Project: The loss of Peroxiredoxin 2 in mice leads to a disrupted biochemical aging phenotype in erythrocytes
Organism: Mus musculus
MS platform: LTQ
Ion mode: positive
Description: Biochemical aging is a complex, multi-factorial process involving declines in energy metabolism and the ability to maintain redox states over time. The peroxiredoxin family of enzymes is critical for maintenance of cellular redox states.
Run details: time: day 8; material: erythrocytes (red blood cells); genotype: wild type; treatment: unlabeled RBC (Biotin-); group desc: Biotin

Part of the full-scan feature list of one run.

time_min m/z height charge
5.50 614.3 2.8e4 -
5.50 254.2 2.1e4 -
5.50 823.7 6.3e4 -
5.50 500.3 6.0e4 -
5.50 207.1 3.5e4 -
5.50 487.4 2.6e4 -
5.50 619.5 2.6e4 -
5.50 649.3 2.1e4 -
5.50 786.7 2.1e4 -
5.50 536.9 1.4e4 -
5.50 231.4 1.4e4 -
5.51 320.1 8.4e4 -
5.51 303.3 7.9e4 -
5.51 302.1 7.8e4 -
5.51 560.3 5.4e4 -
5.51 561.4 5.2e4 -
5.51 404.1 5.0e4 -
5.51 843.5 4.4e4 -
5.51 777.6 4.2e4 1
5.51 609.7 3.3e4 -
5.51 514.3 3.0e4 -
5.51 876.4 2.7e4 -
5.51 170.1 1.9e4 -
5.51 477.5 9.1e4 -
5.51 476.3 6.6e4 -
5.51 160.4 4.6e4 -
5.51 607.4 4.4e4 -
5.51 451.2 4.4e4 -
5.51 516.4 4.3e4 -
5.51 651.4 4.2e4 -
5.51 408.3 3.4e4 -
5.51 738.4 3.4e4 -
5.51 597.3 2.7e4 -
5.51 830.3 2.5e4 -
5.51 781.9 2.5e4 -
5.51 562.0 2.4e4 -
5.51 575.5 2.0e4 -
5.51 593.6 1.9e4 -
5.51 237.2 1.9e4 -
5.52 453.4 9.1e4 -
5.52 166.1 5.1e4 -
5.52 774.6 4.8e4 -
5.52 779.6 4.1e4 -
5.52 744.5 3.6e4 -
5.52 874.5 3.1e4 -
5.52 188.1 2.3e4 -
5.52 495.0 2.2e4 -
5.52 191.2 2.1e4 -
5.52 277.2 1.8e4 -
5.52 131.2 1.6e4 -
5.53 129.1 5.9e4 -
5.53 622.3 4.7e4 1
5.53 206.1 4.2e4 -
5.53 760.5 3.5e4 1
5.53 269.3 2.4e4 -
5.53 605.4 2.4e4 -
5.53 163.2 1.8e4 -
5.53 262.2 1.7e4 -
5.53 264.3 1.6e4 -
5.54 722.1 8.8e4 1
5.54 407.4 4.6e4 -
5.54 436.5 3.8e4 -
5.54 405.3 3.2e4 -
5.54 697.9 2.9e4 -
5.54 730.3 2.8e4 -
5.54 748.6 2.7e4 -
5.54 646.5 2.5e4 -
5.54 729.3 2.4e4 -
5.54 233.2 2.3e4 -
5.54 693.4 1.9e4 -
5.54 884.9 1.8e4 -
5.54 671.7 1.6e4 -
5.54 148.1 1.6e4 -
5.54 291.3 1.4e4 -
5.54 466.1 9.0e4 1
5.54 766.5 8.1e4 -
5.54 337.2 7.8e4 -
5.54 650.3 7.6e4 -
5.54 648.2 6.8e4 -
5.54 790.4 6.6e4 -
5.54 856.5 5.8e4 -
5.54 798.3 4.4e4 1
5.54 636.3 4.3e4 -
5.54 186.1 4.2e4 -
5.54 315.3 3.5e4 -
5.54 902.6 3.5e4 -
5.54 347.1 3.3e4 -
5.54 373.2 2.9e4 -
5.54 280.2 2.8e4 -
5.54 350.3 2.7e4 -
5.54 282.2 1.9e4 -
5.54 374.2 1.8e4 -
5.55 846.5 9.2e4 1
5.55 413.3 8.2e4 -
5.55 808.6 7.6e4 1
5.55 857.6 7.4e4 -
5.55 333.1 7.3e4 -
5.55 840.5 7.1e4 1
5.55 753.3 6.4e4 1
5.55 803.8 6.1e4 -
5.55 770.5 5.6e4 -
5.55 378.5 5.4e4 -
5.55 878.3 5.1e4 1
5.55 848.7 4.9e4 1
5.55 821.4 4.8e4 -
5.55 473.5 4.8e4 -
5.55 489.3 4.7e4 -
5.55 820.5 4.5e4 -
5.55 556.4 4.4e4 1
5.55 780.4 4.3e4 -
5.55 764.0 4.1e4 -
5.55 541.6 3.0e4 -
5.55 773.8 2.9e4 -
5.55 747.4 2.8e4 -
5.55 788.3 2.8e4 -
5.55 718.2 2.8e4 -
5.55 638.6 2.8e4 -
5.55 537.7 2.8e4 -
5.55 789.4 2.6e4 -
5.55 574.4 2.6e4 -
5.55 749.4 2.3e4 -
5.55 699.5 2.2e4 -
5.55 193.1 2.0e4 -
5.55 577.4 1.9e4 -
5.55 690.1 1.9e4 -
5.55 670.5 1.7e4 -
5.55 570.2 1.5e4 -
5.55 424.3 8.5e4 -
5.55 758.5 7.7e4 1
5.55 335.2 5.7e4 -
5.55 586.2 5.0e4 -
5.55 872.5 4.6e4 -
5.55 512.4 4.5e4 1
5.55 334.2 4.2e4 -
5.55 790.0 4.0e4 -
5.55 855.6 3.8e4 -
5.55 372.2 3.4e4 -
5.55 728.4 3.2e4 -
5.55 267.2 2.9e4 -
5.55 580.2 2.7e4 -
5.55 868.2 2.6e4 -
5.55 759.3 2.6e4 -
5.55 240.3 2.5e4 -
5.55 689.4 2.4e4 -
5.55 660.5 2.3e4 -
5.55 253.3 2.3e4 -
5.55 446.3 2.2e4 -
5.55 600.2 2.2e4 -
5.55 674.7 1.8e4 -
5.55 626.3 1.4e4 -
5.56 341.2 8.1e4 -
5.56 380.3 6.9e4 -
5.56 385.3 6.6e4 -
5.56 165.0 6.4e4 -
5.56 339.3 5.5e4 -
5.56 381.3 5.5e4 -
5.56 721.5 4.8e4 -
5.56 399.1 4.2e4 -
5.56 133.1 2.8e4 -
5.56 348.2 2.7e4 -
5.56 890.1 2.2e4 -
5.56 566.5 2.1e4 -
5.56 568.2 2.0e4 -
5.56 149.2 1.9e4 -
5.56 241.2 1.8e4 -
5.56 627.4 1.7e4 -
5.56 658.5 1.3e4 -
5.57 292.2 8.3e4 -
5.57 665.5 8.1e4 1
5.57 328.1 7.9e4 -
5.57 491.4 3.0e4 -
5.57 703.8 2.3e4 -
5.57 487.9 2.1e4 -
5.57 190.1 2.0e4 -
5.57 844.0 2.0e4 -
5.57 460.2 1.8e4 -
5.57 825.3 9.1e4 -
5.57 827.2 7.6e4 -
5.57 506.1 6.6e4 -
5.57 679.8 6.4e4 -
5.57 870.3 5.5e4 1
5.57 486.2 4.6e4 -
5.57 869.6 4.2e4 -
5.57 822.5 3.8e4 -
5.57 764.4 3.5e4 -
5.57 819.7 2.7e4 -
5.57 462.3 2.5e4 -
5.57 788.9 1.8e4 -
5.57 578.8 1.6e4 -
5.57 535.3 1.4e4 -
5.57 214.1 1.1e4 -
5.58 695.4 4.0e4 -
5.58 635.5 1.9e4 -
5.58 127.2 1.6e4 -
5.59 270.3 8.2e4 -
5.59 810.4 7.7e4 -
5.59 696.9 3.2e4 -
5.59 745.5 2.9e4 -
5.59 216.1 2.0e4 -
5.59 235.1 1.8e4 -
